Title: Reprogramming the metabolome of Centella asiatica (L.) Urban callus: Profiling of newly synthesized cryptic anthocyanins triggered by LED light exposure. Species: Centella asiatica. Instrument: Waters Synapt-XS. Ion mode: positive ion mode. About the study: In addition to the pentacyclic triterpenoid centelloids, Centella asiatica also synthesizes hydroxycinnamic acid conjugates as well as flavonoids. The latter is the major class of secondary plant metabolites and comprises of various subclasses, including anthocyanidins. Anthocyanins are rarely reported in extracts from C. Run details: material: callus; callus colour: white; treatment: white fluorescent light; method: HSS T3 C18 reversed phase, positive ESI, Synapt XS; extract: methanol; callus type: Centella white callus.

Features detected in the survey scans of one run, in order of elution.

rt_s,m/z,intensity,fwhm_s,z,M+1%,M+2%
185,363.146,2.8e2,5,-,-,-
185,259.130,2.4e2,2,-,-,-
185,181.102,3.8e2,2,-,-,-
185,232.070,3.5e2,2,-,-,-
185,379.114,2.4e2,3,-,-,-
186,358.181,2.6e2,3,-,-,-
187,305.140,2.4e2,5,-,-,-
187,305.129,2.3e2,1,-,-,-
187,230.084,3.0e2,2,-,-,-
187,259.136,2.9e2,3,-,-,-
187,379.107,2.5e2,3,-,-,-
188,701.267,3.1e2,5,-,-,-
188,715.259,2.3e2,1,-,-,-
188,363.140,3.8e2,6,-,-,-
188,220.135,3.3e2,3,-,-,-
188,199.112,4.3e2,6,-,-,-
188,247.146,2.7e2,2,-,-,-
188,200.002,2.4e2,4,-,-,-
189,232.072,4.3e2,3,-,-,-
189,230.086,3.7e2,7,-,-,-
189,378.118,3.2e2,7,-,-,-
189,677.304,2.7e2,3,-,-,-
189,730.221,2.7e2,5,-,-,-
190,209.572,4.0e2,8,-,-,-
190,189.054,2.7e2,8,-,-,-
190,199.110,4.7e2,2,-,-,-
190,699.280,2.3e2,11,-,-,-
190,181.100,7.4e2,15,-,-,-
190,203.155,7.4e2,5,-,-,-
190,213.056,4.1e2,8,-,-,-
190,358.130,3.9e2,8,2,28,-
190,354.311,2.5e2,5,-,-,-
190,400.212,7.8e2,17,1,21,-
190,285.119,6.6e2,9,1,18,-
190,379.119,2.9e2,1,-,-,-
190,270.214,2.8e2,1,-,-,-
190,280.122,2.6e2,3,-,-,-
190,259.136,2.5e2,9,-,-,-
190,280.113,2.4e2,3,-,-,-
191,701.267,3.1e2,9,-,-,-
191,721.240,2.6e2,2,-,-,-
191,213.141,5.2e2,5,-,-,-
191,358.187,4.1e2,11,-,-,-
191,323.150,2.3e2,6,-,-,-
192,382.198,2.5e2,8,-,-,-
192,199.111,5.1e2,10,-,-,-
192,270.216,3.2e2,3,-,-,-
192,354.161,2.4e2,3,-,-,-
192,433.100,2.3e2,1,-,-,-
192,379.116,2.8e2,5,-,-,-
192,721.227,2.6e2,4,-,-,-
193,513.245,3.4e2,6,-,-,-
193,730.209,2.4e2,2,-,-,-
193,195.131,2.3e2,3,-,-,-
193,428.179,2.6e2,1,-,-,-
194,270.212,2.8e2,5,-,-,-
194,201.139,8.3e2,6,-,-,-
194,354.171,3.4e2,2,-,-,-
195,378.115,3.0e2,4,-,-,-
195,472.175,7.7e2,10,-,-,-
195,363.143,3.6e2,2,-,-,-
196,354.307,3.2e2,2,-,-,-
196,209.568,2.6e2,5,-,-,-
196,285.119,5.3e2,5,-,-,-
197,715.250,2.6e2,3,-,-,-
197,250.080,2.4e2,5,-,-,-
197,323.146,2.5e2,3,-,-,-
198,585.300,2.3e2,4,-,-,-
199,199.113,3.3e2,2,-,-,-
199,363.136,3.4e2,4,-,-,-
199,189.056,2.3e2,4,-,-,-
200,400.219,4.3e2,1,-,-,-
200,285.156,4.3e2,6,-,-,-
200,280.115,2.4e2,3,-,-,-
201,354.163,3.8e2,5,-,-,-
201,384.217,2.4e2,3,-,-,-
201,400.212,4.3e2,5,1,29,-
201,502.187,2.8e2,8,-,-,-
202,349.082,2.3e2,4,-,-,-
202,200.005,4.2e2,18,-,-,-
202,261.144,5.5e2,3,-,-,-
202,384.121,2.5e2,5,-,-,-
203,454.222,3.6e2,2,1,35,-
203,211.125,4.0e2,5,-,-,-
203,227.154,3.3e2,3,-,-,-
204,171.162,2.4e2,17,-,-,-
204,191.009,2.5e2,19,-,-,-
204,454.229,3.6e2,3,-,-,-
204,224.148,2.7e2,7,-,-,-
204,270.213,4.2e2,7,-,-,-
204,261.145,3.0e2,2,-,-,-
205,359.123,3.8e2,6,-,-,-
205,354.167,5.5e2,7,-,-,-
206,233.168,5.6e2,7,-,-,-
206,191.009,2.5e2,19,-,-,-
206,502.184,2.5e2,3,-,-,-
207,400.212,3.2e2,7,-,-,-
209,362.145,3.3e2,1,-,-,-
209,249.077,2.6e2,2,-,-,-
209,329.207,5.9e2,17,-,-,-
